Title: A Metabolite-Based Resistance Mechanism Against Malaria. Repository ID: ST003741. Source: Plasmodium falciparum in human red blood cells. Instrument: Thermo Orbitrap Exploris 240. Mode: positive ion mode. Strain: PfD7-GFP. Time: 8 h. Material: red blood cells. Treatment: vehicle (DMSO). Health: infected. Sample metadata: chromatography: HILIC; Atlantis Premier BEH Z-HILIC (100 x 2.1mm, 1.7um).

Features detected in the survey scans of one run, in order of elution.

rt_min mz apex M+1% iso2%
0.04 102.1275 4.4e5 - -
0.12 393.3384 1.2e5 25 -
0.23 273.1382 1.4e5 - -
0.72 663.4522 3.9e5 49 11
0.72 628.1936 3.0e5 52 34
0.72 707.4898 2.1e5 49 -
0.72 702.2122 1.9e5 61 39
0.72 721.5054 1.6e5 46 -
0.72 776.2305 9.4e4 77 42
0.72 78.7238 6.8e4 - -
0.73 554.1749 3.5e5 38 -
0.73 448.2897 2.2e5 24 -
0.73 750.4054 1.4e5 41 35
0.73 637.4670 1.1e5 87 -
0.73 593.4408 9.8e4 79 -
0.73 463.1298 9.6e4 - -
0.73 371.1005 9.5e4 - -
0.73 681.9948 9.4e4 - -
0.73 571.4278 8.9e4 50 -
0.73 725.5194 8.7e4 68 -
0.73 557.4123 7.4e4 62 -
0.73 480.1564 7.3e4 - -
0.73 689.4911 6.7e4 71 -
0.75 394.3520 4.5e5 20 -
0.75 378.3570 3.5e5 23 -
0.75 403.2320 2.0e5 - -
0.75 644.4929 1.5e5 37 -
0.75 406.2792 1.4e5 - -
0.75 496.4198 1.2e5 25 -
0.75 659.4801 1.1e5 85 -
0.75 623.4514 1.1e5 70 -
0.75 615.4539 1.1e5 81 -
0.75 688.5191 9.9e4 - -
0.75 601.4384 9.9e4 63 -
0.75 540.4459 9.4e4 33 -
0.75 703.5061 9.3e4 98 -
0.75 425.2139 9.2e4 - -
0.75 579.4252 9.1e4 70 -
0.75 645.4644 8.9e4 - -
0.75 507.3678 8.0e4 47 -
0.75 584.4719 7.9e4 - -
0.75 667.4777 7.4e4 98 -
0.77 336.3102 5.2e5 18 -
0.77 333.2993 4.3e5 19 -
0.77 380.3363 4.0e5 21 -
0.77 424.3625 4.0e5 25 -
0.77 468.3885 3.5e5 26 -
0.77 512.4146 3.0e5 31 -
0.77 556.4407 2.6e5 28 -
0.77 600.4669 1.9e5 36 -
0.77 408.3675 1.8e5 27 -
0.77 364.3414 1.8e5 26 -
0.77 319.2836 1.7e5 19 -
0.77 325.2003 1.7e5 - -
0.77 426.3053 9.3e4 - -
0.77 274.1460 9.3e4 - -
0.77 322.2945 9.2e4 - -
0.77 378.2114 8.5e4 - -
0.77 370.2582 7.3e4 - -
0.77 305.2681 7.2e4 - -
0.77 267.1715 7.2e4 - -
0.77 558.4196 7.2e4 - -
0.77 463.3418 7.1e4 - -
0.77 363.3098 7.0e4 - -
0.77 377.3254 6.6e4 - -
0.78 432.2371 5.2e5 24 -
0.78 308.2789 2.6e5 15 -
0.78 415.2106 2.5e5 27 -
0.78 343.1281 1.9e5 - -
0.78 359.1593 1.5e5 19 -
0.78 500.3783 1.4e5 - -
0.78 291.2524 1.3e5 - -
0.78 368.2635 1.1e5 - -
0.78 661.1547 1.1e5 33 -
0.78 301.1540 9.3e4 - -
0.78 678.1816 7.9e4 - -
0.78 352.3051 7.6e4 - -
0.80 329.1489 5.6e5 19 -
0.80 254.1018 4.9e5 - -
0.80 294.2268 3.8e5 17 -
0.80 293.1953 3.1e5 - -
0.80 277.2003 2.6e5 - -
0.80 442.3365 2.5e5 23 -
0.80 171.1375 2.1e5 - -
0.80 178.0858 2.1e5 - -
0.80 210.1120 1.9e5 - -
0.80 208.0963 1.9e5 - -
0.80 322.2581 1.8e5 - -
0.80 331.1281 1.4e5 - -
0.80 299.1383 1.1e5 - -
0.80 286.9576 9.6e4 - -
0.80 172.1692 8.4e4 - -
0.80 389.1698 7.6e4 - -
0.81 269.1279 4.7e5 20 -
0.81 375.1542 4.3e5 22 -
0.81 392.2172 3.3e5 - -
0.81 625.1769 2.2e5 36 53
0.81 310.2217 2.1e5 - -
0.81 255.1122 1.8e5 - -
0.81 271.1072 1.6e5 - -
0.81 369.1413 1.4e5 - -
0.81 235.1899 1.2e5 - -
0.81 198.1120 1.1e5 - -
0.81 361.1750 1.1e5 - -
0.81 338.2530 1.0e5 - -
0.81 279.2160 9.6e4 - -
0.81 296.2061 8.1e4 - -
0.81 279.1796 7.7e4 - -
0.83 384.2947 4.9e5 20 -
0.83 228.1953 3.4e5 14 -
0.83 214.1797 2.5e5 - -
0.83 182.1535 2.2e5 - -
0.83 240.0862 1.7e5 - -
0.83 367.2680 1.4e5 - -
0.83 404.2059 1.0e5 - -
0.83 324.2374 9.3e4 - -
0.83 227.1273 8.6e4 - -
0.83 479.2041 8.5e4 - -
0.83 265.2005 8.4e4 - -
0.83 480.2121 8.1e4 - -
0.83 478.1962 8.1e4 - -
0.83 629.1727 7.5e4 - -
0.83 330.2268 6.8e4 - -
0.84 345.1437 5.7e5 24 -
0.84 184.0964 5.6e5 - -
0.84 80.0492 4.5e5 - -
0.84 326.2530 3.4e5 - -
0.84 272.1124 3.3e5 - -
0.84 152.0702 3.1e5 - -
0.84 194.0807 3.1e5 - -
0.84 200.1641 3.0e5 - -
0.84 207.1587 2.9e5 - -
0.84 249.1692 2.8e5 - -
0.84 266.1957 1.2e5 - -
0.84 354.2842 1.1e5 - -
0.84 244.1538 8.7e4 - -
0.84 180.1015 8.5e4 - -
0.84 180.0651 7.0e4 - -
0.84 288.1800 7.0e4 - -
0.86 82.0649 1.8e5 - -
0.86 244.1902 1.7e5 - -
0.86 226.1797 1.5e5 - -
0.86 540.2329 8.3e4 - -
0.86 256.2994 7.2e4 - -
0.86 115.0751 7.0e4 - -
0.86 317.1488 6.9e4 - -
0.87 273.1667 5.5e5 - -
0.87 377.1699 3.7e5 - -
0.87 186.1484 2.5e5 - -
0.87 289.1406 1.5e5 - -
0.87 285.1227 1.4e5 - -
0.87 316.1174 1.3e5 - -
0.87 116.1067 1.2e5 - -
0.87 295.2110 1.2e5 - -
0.87 268.2113 1.1e5 - -
0.87 422.2278 1.1e5 - -
0.87 624.1693 1.1e5 - -
0.87 325.2478 1.0e5 - -
0.87 496.2067 9.7e4 - -
0.87 440.2382 9.3e4 - -
0.87 395.1804 8.9e4 - -
0.87 211.1324 7.2e4 - -
0.87 155.1063 7.0e4 - -
0.87 524.2017 7.0e4 - -
0.87 230.1745 6.8e4 - -
0.89 172.1328 5.1e5 12 -
0.89 378.2015 3.1e5 - -
0.89 317.1125 3.0e5 - -
0.89 242.1019 2.9e5 - -
0.89 355.1258 2.5e5 - -
0.89 228.1226 2.2e5 - -
0.89 421.1597 1.6e5 - -
0.89 228.2681 1.3e5 - -
0.89 528.2329 1.3e5 - -
0.89 494.1912 1.2e5 - -
0.89 198.1484 1.1e5 - -
0.89 313.1177 7.7e4 - -
0.89 558.2435 6.7e4 - -
0.89 265.1641 6.7e4 - -
0.90 386.3257 4.8e5 - -
0.90 372.3101 4.6e5 - -
0.90 268.1750 4.6e5 - -
0.90 398.3257 4.5e5 - -
0.90 254.1594 4.1e5 - -
0.90 176.0702 4.1e5 - -
0.90 298.1854 3.7e5 - -
0.90 244.1175 3.1e5 - -
0.90 407.1804 2.5e5 - -
0.90 312.2010 2.2e5 - -
0.90 412.3413 1.9e5 - -
0.90 619.1620 1.8e5 - -
0.90 405.1647 1.1e5 - -
0.90 286.2735 9.9e4 - -
0.90 445.2871 8.6e4 - -
0.92 284.2062 6.2e5 - -
0.92 319.1282 5.5e5 - -
0.92 608.3838 5.0e5 - -
0.92 223.1536 4.7e5 - -
0.92 282.1905 4.6e5 - -
0.92 238.1645 4.1e5 - -
0.92 363.1544 4.0e5 - -
0.92 214.1070 3.8e5 - -
0.92 287.0802 3.8e5 - -
0.92 170.1172 3.5e5 - -
0.92 347.1229 3.4e5 - -
0.92 215.1249 2.9e5 - -
0.92 328.2323 2.6e5 - -
0.92 254.1957 2.6e5 - -
0.92 326.2167 2.5e5 - -
0.92 200.0913 2.4e5 - -
0.92 188.1277 2.3e5 - -
0.92 349.1387 2.2e5 - -
0.92 154.0860 2.0e5 - -
0.92 230.2473 1.9e5 - -
0.92 232.1179 1.9e5 - -
0.92 562.3421 1.8e5 - -
0.92 379.1492 1.7e5 - -
0.92 182.1899 1.7e5 - -
0.92 650.4377 1.6e5 - -
0.92 606.3685 1.6e5 - -
0.92 409.1597 1.6e5 - -
0.92 381.1648 1.4e5 - -
0.92 183.1488 1.4e5 - -
0.92 146.9800 1.3e5 - -
0.92 246.0967 1.2e5 - -
0.92 341.2426 1.0e5 - -
0.92 377.1336 9.1e4 - -
0.92 184.1328 8.1e4 - -
0.92 518.3162 8.0e4 - -
0.92 650.3946 7.5e4 - -
0.93 133.0856 6.0e5 - -
0.93 89.0595 5.9e5 - -
0.93 177.1118 5.6e5 - -
0.93 522.3542 5.1e5 31 -
0.93 201.1382 4.8e5 - -
0.93 298.0962 4.6e5 - -
0.93 261.1111 3.7e5 - -
0.93 316.2112 3.6e5 - -
0.93 125.1071 3.4e5 - -
0.93 202.1798 2.8e5 - -
0.93 122.0962 2.6e5 - -
0.93 139.1227 2.4e5 - -
0.93 260.1852 2.2e5 - -
0.93 203.1082 2.2e5 - -
0.93 178.1223 2.1e5 - -
0.93 508.3749 2.0e5 - -
0.93 187.1437 1.9e5 - -
0.93 174.0546 1.7e5 - -
0.93 228.2317 1.7e5 - -
0.93 542.2068 1.7e5 - -
0.93 243.2062 1.7e5 - -
0.93 274.2008 1.6e5 - -
0.93 188.1641 1.5e5 - -
0.93 222.1484 1.5e5 - -
0.93 258.1694 1.4e5 - -
0.93 227.1750 1.4e5 - -
0.93 636.3333 1.3e5 - -
0.93 241.2032 9.6e4 - -
0.93 138.0911 8.8e4 - -
0.93 272.1851 8.7e4 - -
0.95 190.9790 5.0e5 - -
0.95 185.9830 4.6e5 - -
0.95 186.9806 3.6e5 - -
0.95 118.1224 1.1e5 - -
0.95 613.1579 1.1e5 - -
0.95 130.0860 8.2e4 - -
0.95 203.1386 7.6e4 - -
0.95 128.1431 7.1e4 - -
0.95 140.9955 6.8e4 - -
0.97 118.0860 3.0e5 - -
0.97 97.0758 2.9e5 - -
0.97 100.1118 2.6e5 - -
0.97 168.1227 2.1e5 - -
0.97 189.0520 1.7e5 - -
0.97 243.2790 1.5e5 - -
0.97 90.0911 1.4e5 - -
0.97 131.1176 9.6e4 - -
0.97 299.0803 8.7e4 - -
0.97 225.1263 8.2e4 - -
0.97 98.0710 7.1e4 - -
0.98 151.0962 6.1e5 7 -
0.98 173.0781 6.0e5 7 -
1.01 69.0446 6.9e4 - -
1.04 80.0493 3.2e5 6 -
1.04 196.1539 1.5e5 11 -
1.04 240.1609 8.9e4 - -
1.04 115.1227 8.3e4 - -
1.09 175.0862 6.1e5 10 -
1.09 97.0394 4.2e5 5 -
1.09 232.1539 1.7e5 11 -
1.12 74.0599 8.0e4 - -
1.21 113.1071 2.5e5 - -
1.21 139.1227 1.3e5 - -
1.21 376.3244 7.0e4 - -
1.23 114.0659 2.3e5 - -
1.23 115.1227 1.5e5 - -
1.24 168.0652 1.3e5 12 -
1.26 375.3210 2.8e5 - -
1.26 80.0203 2.3e5 - -
1.31 88.0754 2.9e5 - -
1.35 315.1334 1.4e5 21 -
1.35 364.3415 1.3e5 21 -
1.37 228.2681 1.2e5 15 -
1.37 408.3676 1.1e5 - -
1.37 310.2218 9.2e4 - -
1.37 343.3312 9.0e4 - -
1.37 101.0707 7.7e4 - -
1.38 111.0915 4.9e5 - -
1.38 708.5099 4.3e5 49 13
1.38 352.2323 1.0e5 - -
1.38 146.9800 1.0e5 - -
1.40 182.0808 4.4e5 - -
1.40 388.2534 2.4e5 - -
1.40 287.0802 1.9e5 11 -
1.40 432.2795 1.8e5 - -
1.40 476.3056 1.1e5 27 -
1.40 520.3315 7.6e4 - -
1.41 344.2273 3.3e5 - -
1.41 393.1649 3.2e5 17 -
1.41 144.9819 2.3e5 - -
1.41 283.1746 2.2e5 - -
1.41 198.0757 2.2e5 - -
1.41 60.0442 1.9e5 - -
1.41 328.2323 1.8e5 - -
1.41 253.2634 1.2e5 - -
1.43 170.1172 5.6e5 - -
1.43 654.1312 5.3e5 44 31
1.43 167.1539 4.2e5 - -
1.43 212.0913 4.1e5 - -
1.43 619.1622 3.5e5 40 -
1.43 188.1277 2.7e5 - -
1.43 261.1304 2.1e5 - -
1.43 398.3256 1.4e5 - -
1.43 360.3617 1.1e5 35 -
1.43 214.2525 9.0e4 - -
1.43 144.1744 6.9e4 - -
1.44 80.0203 2.7e5 - -
1.44 277.1042 2.0e5 - -
1.44 328.2130 7.8e4 - -
1.46 217.1042 5.2e5 - -
1.46 233.0781 4.9e5 - -
1.46 133.0857 1.3e5 - -
1.46 283.1905 1.3e5 - -
1.46 182.1899 1.0e5 - -
1.48 212.1489 4.9e5 - -
1.48 284.1870 4.6e5 - -
1.48 89.0595 1.5e5 - -
1.48 63.9975 1.3e5 - -
1.48 177.1117 1.2e5 - -
1.48 452.3937 1.1e5 - -
1.48 309.2266 1.1e5 - -
1.48 697.2097 1.1e5 58 -
1.48 674.1339 1.0e5 - -
1.48 384.2949 9.5e4 - -
1.49 614.4822 6.7e4 - -
1.51 90.0547 1.9e5 - -
1.51 394.3523 1.4e5 - -
1.51 526.4304 1.3e5 - -
1.52 391.1493 1.6e5 - -
1.52 468.3885 1.4e5 - -
1.52 81.0251 1.1e5 - -
1.52 496.4197 8.5e4 - -
1.54 186.2212 6.0e5 - -
1.54 80.0203 5.2e5 - -
1.54 76.0391 4.6e5 - -
1.54 661.2333 4.2e5 32 -
1.54 228.1954 3.7e5 - -
1.54 68.2426 2.6e5 - -
1.54 803.2963 2.5e5 48 -
1.54 655.2066 2.0e5 44 -
1.54 341.2427 1.9e5 - -
1.54 660.1656 1.5e5 - -
1.54 336.3103 1.2e5 - -
1.54 556.4410 1.2e5 - -
1.54 570.4563 1.1e5 - -
1.54 779.1325 1.1e5 - -
1.54 144.0652 8.5e4 - -
1.55 661.1732 5.8e5 41 -
1.55 669.1781 5.3e5 37 30
1.55 68.6873 3.5e5 - -
1.55 154.0451 2.7e5 - -
1.55 675.2115 2.3e5 45 -
1.55 482.4042 1.8e5 - -
1.55 424.3625 1.5e5 - -
1.55 420.3311 1.2e5 - -
1.55 154.2957 1.1e5 - -
1.55 407.1441 1.0e5 - -
1.55 73.0229 9.5e4 - -
1.55 298.1853 8.3e4 - -
1.57 77.2441 6.3e5 - -
1.57 201.1383 6.0e5 - -
1.57 738.2229 5.9e5 - -
1.57 77.1319 3.2e5 - -
1.57 114.0659 3.2e5 - -
1.57 815.2599 3.1e5 - -
1.57 379.1491 2.6e5 - -
1.57 200.0914 2.5e5 - -
1.57 139.1227 2.2e5 - -
1.57 686.1685 2.0e5 - -
1.57 173.0781 2.0e5 - -
